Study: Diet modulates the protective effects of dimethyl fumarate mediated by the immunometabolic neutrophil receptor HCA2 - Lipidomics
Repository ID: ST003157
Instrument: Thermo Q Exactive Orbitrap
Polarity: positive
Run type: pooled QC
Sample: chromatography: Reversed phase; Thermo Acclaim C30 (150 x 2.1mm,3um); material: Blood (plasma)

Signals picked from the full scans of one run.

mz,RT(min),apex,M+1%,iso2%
1697.452,19.83,1.2e6,120,-
892.793,19.83,6.1e5,-,-
1728.424,19.88,6.7e6,119,-
1724.477,19.88,3.3e6,-,-
1773.488,19.88,1.9e6,-,-
621.487,19.88,9.9e5,-,-
780.706,19.93,7.7e6,53,-
938.793,19.93,7.4e6,44,24
882.754,19.93,5.9e6,48,-
1749.487,19.93,5.1e6,124,72
937.793,19.93,5.1e6,-,-
969.713,19.93,4.5e6,54,16
897.847,19.93,2.1e6,-,-
1105.684,19.93,2.1e6,-,-
785.660,19.93,1.9e6,41,-
914.778,19.93,1.9e6,40,-
571.471,19.93,1.7e6,57,-
759.646,19.93,1.6e6,54,-
1665.401,19.93,1.2e6,-,-
1638.380,19.93,1.2e6,85,-
1174.676,19.93,1.0e6,-,-
369.350,19.93,9.4e5,-,-
887.708,19.93,9.3e5,-,-
861.737,19.93,8.8e5,-,-
1037.700,19.93,7.6e5,-,-
509.455,19.93,7.0e5,-,-
984.799,19.93,6.9e5,70,-
914.727,19.93,6.8e5,-,-
918.808,19.93,5.3e5,83,-
1825.518,19.97,7.1e6,126,84
908.768,19.97,6.8e6,63,-
1573.428,19.97,6.0e6,123,97
806.722,19.97,5.5e6,49,-
754.690,19.97,5.0e6,56,17
649.518,19.97,2.5e6,-,-
1027.772,19.97,1.5e6,67,-
811.676,19.97,1.4e6,46,-
682.613,19.97,1.2e6,-,-
888.766,19.97,9.6e5,-,-
1690.410,19.97,8.1e5,95,-
